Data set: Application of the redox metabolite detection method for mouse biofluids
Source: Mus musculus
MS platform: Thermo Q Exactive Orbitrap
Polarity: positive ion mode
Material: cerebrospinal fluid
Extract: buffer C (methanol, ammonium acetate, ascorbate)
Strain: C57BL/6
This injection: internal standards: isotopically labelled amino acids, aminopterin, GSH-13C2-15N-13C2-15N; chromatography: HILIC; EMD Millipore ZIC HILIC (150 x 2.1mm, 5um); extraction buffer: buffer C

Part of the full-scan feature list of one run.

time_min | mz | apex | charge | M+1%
9.13 | 743.089 | 3.7e5 | - | -
9.13 | 376.037 | 3.4e5 | 2 | 31
9.13 | 130.043 | 2.5e5 | - | -
9.13 | 129.066 | 2.1e5 | - | -
9.13 | 111.008 | 1.8e5 | - | -
9.13 | 146.045 | 1.5e5 | - | -
9.13 | 350.528 | 1.5e5 | - | -
9.16 | 361.056 | 4.2e6 | 1 | 15
9.16 | 126.022 | 2.4e6 | 1 | 4
9.16 | 233.076 | 1.7e6 | 1 | 7
9.16 | 360.060 | 1.1e6 | - | -
9.16 | 567.049 | 6.5e5 | - | -
9.16 | 275.087 | 4.2e5 | - | -
9.16 | 377.087 | 4.0e5 | - | -
9.16 | 210.060 | 3.9e5 | - | -
9.16 | 148.004 | 3.8e5 | - | -
9.16 | 551.072 | 3.5e5 | 1 | 39
9.16 | 364.098 | 1.6e5 | - | -
9.16 | 85.028 | 1.5e5 | - | -
9.16 | 486.071 | 1.4e5 | - | -
9.16 | 375.539 | 1.2e5 | - | -
9.18 | 399.012 | 4.6e5 | 1 | 18
9.18 | 130.044 | 4.2e5 | - | -
9.18 | 147.029 | 1.4e5 | - | -
9.21 | 416.066 | 1.8e5 | - | -
9.21 | 377.028 | 1.6e5 | - | -
9.21 | 516.032 | 1.6e5 | - | -
9.23 | 375.040 | 6.3e5 | - | -
9.23 | 347.071 | 1.8e5 | - | -
9.26 | 147.076 | 9.1e7 | 1 | 0
9.26 | 130.050 | 7.6e7 | 1 | 0
9.26 | 148.079 | 5.1e6 | 1 | 2
9.26 | 74.096 | 4.3e6 | 1 | 5
9.26 | 131.053 | 3.9e6 | 1 | 2
9.26 | 84.044 | 3.3e6 | 1 | 4
9.26 | 101.071 | 9.6e5 | 1 | 4
9.26 | 148.073 | 6.8e5 | 1 | 5
9.26 | 391.017 | 6.4e5 | 1 | 14
9.26 | 171.076 | 6.0e5 | 1 | 10
9.26 | 363.114 | 3.0e5 | 1 | 21
9.26 | 102.128 | 1.8e5 | - | -
9.26 | 256.012 | 1.8e5 | - | -
9.28 | 102.055 | 3.3e5 | - | -
9.28 | 281.061 | 2.6e5 | 1 | 19
9.31 | 130.011 | 1.5e5 | - | -
9.36 | 263.087 | 1.9e6 | 1 | 12
9.36 | 169.058 | 7.8e5 | 1 | 8
9.36 | 249.108 | 3.3e5 | - | -
9.36 | 267.097 | 2.0e5 | - | -
9.36 | 517.129 | 1.4e5 | - | -
9.38 | 219.995 | 3.6e5 | - | -
9.38 | 298.039 | 1.9e5 | - | -
9.38 | 361.084 | 1.9e5 | - | -
9.38 | 339.103 | 1.7e5 | - | -
9.38 | 151.048 | 1.3e5 | - | -
9.43 | 365.105 | 2.8e5 | 1 | 12
9.43 | 302.994 | 2.2e5 | - | -
9.46 | 191.066 | 6.0e5 | - | -
9.46 | 221.003 | 5.8e5 | 1 | 6
9.46 | 388.096 | 1.2e5 | - | -
9.51 | 308.090 | 5.3e6 | 1 | 10
9.51 | 74.096 | 3.9e6 | - | -
9.51 | 213.048 | 3.7e5 | 1 | 10
9.53 | 330.072 | 1.2e6 | 1 | 14
9.53 | 384.114 | 1.3e5 | - | -
9.53 | 346.046 | 1.2e5 | - | -
9.56 | 352.054 | 1.2e5 | - | -
9.61 | 162.076 | 3.7e5 | 1 | 6
9.61 | 237.108 | 1.7e5 | - | -
9.63 | 227.114 | 8.1e5 | 1 | 10
9.68 | 350.071 | 1.6e5 | 1 | 24
9.71 | 154.074 | 1.2e6 | - | -
9.71 | 106.050 | 3.0e5 | - | -
9.71 | 329.061 | 2.1e5 | - | -
9.71 | 136.064 | 1.9e5 | - | -
9.78 | 285.069 | 5.4e5 | 1 | 9
9.81 | 263.087 | 1.5e6 | 1 | 10
9.81 | 132.077 | 4.2e5 | - | -
9.81 | 441.163 | 1.6e5 | - | -
9.81 | 199.021 | 1.4e5 | - | -
9.86 | 198.085 | 2.4e5 | - | -
9.86 | 123.040 | 1.7e5 | - | -
9.88 | 166.071 | 7.6e5 | - | -
9.88 | 184.073 | 4.2e5 | 1 | 6
9.88 | 139.055 | 3.2e5 | - | -
9.88 | 207.061 | 1.6e5 | - | -
9.91 | 74.096 | 4.0e6 | - | -
9.91 | 176.103 | 1.5e6 | 1 | 7
9.91 | 159.076 | 1.2e6 | 1 | 7
9.91 | 139.123 | 2.7e5 | - | -
9.93 | 321.092 | 5.6e5 | 1 | 12
9.93 | 544.457 | 1.9e5 | 1 | 38
9.96 | 156.987 | 1.9e5 | - | -
9.98 | 114.091 | 5.0e5 | - | -
10.01 | 293.097 | 9.6e5 | 1 | 11
10.01 | 451.007 | 1.6e5 | 1 | 21
10.05 | 166.071 | 7.7e6 | - | -
10.05 | 241.129 | 8.9e5 | 1 | 11
10.05 | 156.077 | 8.5e5 | 1 | 7
10.05 | 236.998 | 2.1e5 | - | -
10.05 | 320.061 | 1.6e5 | - | -
10.08 | 255.008 | 5.4e5 | - | -
10.08 | 174.998 | 3.0e5 | - | -
10.08 | 469.017 | 1.3e5 | - | -
10.12 | 212.043 | 5.6e5 | - | -
10.15 | 276.118 | 1.8e6 | 1 | 11
10.15 | 210.061 | 4.9e5 | 1 | 8
10.19 | 166.071 | 1.1e7 | 1 | 5
10.19 | 320.108 | 6.0e5 | 1 | 12
10.19 | 120.065 | 3.0e5 | - | -
10.19 | 233.026 | 2.2e5 | - | -
10.23 | 322.076 | 1.6e5 | - | -
10.23 | 344.058 | 1.2e5 | - | -
10.26 | 322.124 | 2.1e5 | - | -
10.26 | 232.129 | 1.9e5 | - | -
10.26 | 451.119 | 1.3e5 | - | -
10.30 | 337.087 | 6.0e5 | 1 | 13
10.30 | 365.105 | 1.9e5 | - | -
10.30 | 185.092 | 1.7e5 | - | -
10.30 | 359.069 | 1.6e5 | - | -
10.30 | 209.003 | 1.4e5 | - | -
10.37 | 213.048 | 1.5e5 | - | -
10.41 | 249.045 | 7.2e5 | 1 | 4
10.41 | 271.027 | 2.1e5 | - | -
10.45 | 277.139 | 3.3e5 | - | -
10.48 | 350.071 | 3.6e5 | - | -
10.48 | 390.064 | 3.0e5 | - | -
10.48 | 248.124 | 2.1e5 | - | -
10.56 | 332.061 | 1.6e5 | - | -
10.56 | 128.953 | 1.4e5 | - | -
10.56 | 139.018 | 1.2e5 | - | -
10.59 | 368.082 | 1.4e5 | - | -
10.63 | 391.035 | 2.0e5 | 1 | 13
10.67 | 347.071 | 9.7e5 | 1 | 14
10.67 | 329.061 | 2.0e5 | 1 | 16
10.70 | 369.053 | 7.7e5 | 1 | 13
10.77 | 482.997 | 3.8e5 | - | -
10.77 | 348.056 | 2.7e5 | 1 | 14
10.81 | 252.992 | 1.1e6 | 1 | 8
10.81 | 340.087 | 3.1e5 | 1 | 12
10.81 | 337.087 | 2.1e5 | - | -
10.85 | 476.979 | 2.8e5 | 1 | 14
10.85 | 364.098 | 1.8e5 | - | -
10.85 | 233.149 | 1.6e5 | - | -
10.85 | 461.001 | 1.2e5 | - | -
10.88 | 367.098 | 3.6e5 | - | -
10.88 | 448.119 | 3.5e5 | 1 | 17
10.88 | 454.997 | 3.1e5 | - | -
10.88 | 275.087 | 2.5e5 | 1 | 13
10.88 | 177.039 | 1.9e5 | - | -
10.88 | 257.076 | 1.5e5 | - | -
10.88 | 338.119 | 1.3e5 | - | -
10.92 | 365.082 | 3.6e6 | 1 | 14
10.92 | 231.011 | 1.5e6 | 1 | 7
10.92 | 104.107 | 1.1e6 | 1 | 6
10.92 | 226.055 | 2.7e5 | - | -
10.92 | 246.985 | 1.7e5 | - | -
10.96 | 387.064 | 8.8e5 | 1 | 13
10.96 | 293.097 | 3.6e5 | 1 | 12
10.96 | 383.013 | 1.2e5 | - | -
10.99 | 389.080 | 8.2e5 | 1 | 14
10.99 | 313.066 | 5.7e5 | 1 | 14
10.99 | 349.087 | 3.5e5 | 1 | 12
10.99 | 331.077 | 2.9e5 | 1 | 18
11.03 | 210.061 | 3.6e5 | - | -
11.03 | 409.046 | 1.2e5 | - | -
11.14 | 181.008 | 8.0e5 | - | -
11.18 | 291.129 | 1.7e5 | - | -
11.18 | 305.097 | 1.6e5 | - | -
11.21 | 74.096 | 1.8e6 | - | -
11.21 | 327.079 | 1.6e5 | - | -
11.32 | 114.091 | 4.5e5 | - | -
11.32 | 274.974 | 1.4e5 | - | -
11.43 | 128.953 | 1.6e5 | - | -
11.58 | 364.098 | 7.7e5 | 1 | 13
11.58 | 386.080 | 2.6e5 | 1 | 11
11.61 | 369.053 | 3.7e5 | 1 | 15
11.61 | 156.948 | 1.7e5 | - | -
11.65 | 347.071 | 9.6e5 | 1 | 15
11.65 | 195.025 | 1.4e5 | - | -
11.69 | 247.056 | 2.3e5 | - | -
11.69 | 388.048 | 1.4e5 | - | -
11.72 | 366.066 | 3.2e5 | 1 | 15
11.83 | 619.165 | 3.7e5 | 1 | 21
11.87 | 142.938 | 2.9e5 | - | -
11.91 | 164.920 | 2.1e5 | - | -
11.94 | 384.077 | 1.8e5 | 1 | 17
11.98 | 386.080 | 2.2e5 | 1 | 15
12.02 | 114.091 | 4.5e5 | - | -
12.12 | 74.096 | 2.1e6 | - | -
12.12 | 164.103 | 8.1e5 | - | -
12.12 | 128.953 | 4.4e5 | - | -
12.20 | 461.103 | 1.3e5 | 1 | 19
12.31 | 128.953 | 5.2e5 | - | -
12.34 | 114.091 | 4.5e5 | - | -
12.60 | 128.953 | 5.7e5 | - | -
12.67 | 114.091 | 4.5e5 | - | -
12.78 | 189.160 | 3.8e5 | 1 | 11
12.85 | 139.018 | 1.3e5 | - | -
12.93 | 520.104 | 3.8e5 | 1 | 21
